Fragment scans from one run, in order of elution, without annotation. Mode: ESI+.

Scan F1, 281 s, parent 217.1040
strong (>30%): 98.062 158.085 187.114 194.044 204.049 207.061 217.106
medium (5-30%): 106.036 175.113 179.008

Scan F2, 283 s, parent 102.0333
strong (>30%): 79.017 88.022 97.029
medium (5-30%): 84.086 87.861 88.070 91.026
weak (<5%): 79.959 88.089 100.038

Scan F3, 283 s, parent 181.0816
strong (>30%): 97.101 130.998 140.028 159.971 162.005 165.092 167.047 169.044 173.046 181.085

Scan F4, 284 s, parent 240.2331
strong (>30%): 87.046 90.072 105.035 157.051 163.076 164.082 210.057 211.075 221.155 240.231

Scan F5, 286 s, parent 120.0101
strong (>30%): 78.986 97.029 101.948 106.029 108.959 110.055 120.014
medium (5-30%): 88.022 91.052 110.095

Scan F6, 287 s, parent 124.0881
strong (>30%): 100.028 102.035 124.086

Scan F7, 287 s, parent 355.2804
strong (>30%): 355.282
medium (5-30%): 171.092 198.014 221.105 251.127 281.059 300.135 303.180 314.056 314.903

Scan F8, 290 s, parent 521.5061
strong (>30%): 161.075 263.200 267.152 324.981 333.070 343.908 378.425 385.430 393.182 467.685

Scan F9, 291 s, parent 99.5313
strong (>30%): 83.048 87.869 88.020 97.072

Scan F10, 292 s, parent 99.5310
strong (>30%): 87.006 88.021 97.025
medium (5-30%): 78.942 82.017

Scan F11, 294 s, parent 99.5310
strong (>30%): 87.002 88.020 91.018 97.026

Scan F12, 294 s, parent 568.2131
strong (>30%): 172.098 241.869 275.016 282.107 302.129 337.107 338.111 365.136 438.242 487.097

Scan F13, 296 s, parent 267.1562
strong (>30%): 267.158
medium (5-30%): 105.031 106.036 156.108 172.103 197.027 201.081 205.121 209.115 235.084

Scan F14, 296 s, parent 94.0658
strong (>30%): 80.039 82.536 83.036 91.541 94.067

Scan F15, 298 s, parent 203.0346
strong (>30%): 105.033 111.073 116.996 143.998 144.125 146.003 162.006 180.094 184.081 198.137

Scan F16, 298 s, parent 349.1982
strong (>30%): 145.108 190.063 193.046 202.105 239.116 310.718 331.178 342.243 347.171 349.194

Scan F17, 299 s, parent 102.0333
strong (>30%): 88.025
medium (5-30%): 79.020 84.960 89.957 91.026 97.005 97.029

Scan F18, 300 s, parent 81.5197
strong (>30%): 79.018 80.018
medium (5-30%): 79.209

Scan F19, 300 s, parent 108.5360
strong (>30%): 97.028 97.991 98.010 100.024 106.029

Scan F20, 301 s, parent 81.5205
strong (>30%): 79.019 79.519

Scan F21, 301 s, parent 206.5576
strong (>30%): 101.064 124.083 143.999 160.990 164.102 165.059 166.097 179.042 197.007 202.153

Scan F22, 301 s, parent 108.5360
strong (>30%): 86.024 97.009 97.991 98.987

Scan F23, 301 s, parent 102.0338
strong (>30%): 79.017 88.023 97.028
medium (5-30%): 75.007 78.995 81.014 85.031 85.938 91.028 100.026

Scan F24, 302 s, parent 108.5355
strong (>30%): 91.037 97.031 97.991 98.012 107.021

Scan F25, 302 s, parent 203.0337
strong (>30%): 101.061 116.983 143.996 162.012 163.019 164.031 180.016 188.130 191.026 201.047

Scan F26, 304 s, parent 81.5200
strong (>30%): 79.017 79.528
medium (5-30%): 79.057

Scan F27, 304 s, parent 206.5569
strong (>30%): 105.034 125.984 153.023 166.005 175.055 179.003 192.097 195.047 197.005 204.058

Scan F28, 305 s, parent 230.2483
strong (>30%): 230.248
medium (5-30%): 105.036 125.002 125.984 153.063 163.080 172.096 186.107 207.987 212.232

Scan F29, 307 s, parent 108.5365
strong (>30%): 87.042 96.009 97.990 98.014

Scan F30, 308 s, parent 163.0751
strong (>30%): 105.032 139.979 145.120 148.088 160.076 163.078
medium (5-30%): 119.085 140.982 143.994 158.012

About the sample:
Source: Homo sapiens
MS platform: maXis (Bruker Daltonics maXis series)
Preparation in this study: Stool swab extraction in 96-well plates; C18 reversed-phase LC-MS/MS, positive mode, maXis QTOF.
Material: human stool
Dataset: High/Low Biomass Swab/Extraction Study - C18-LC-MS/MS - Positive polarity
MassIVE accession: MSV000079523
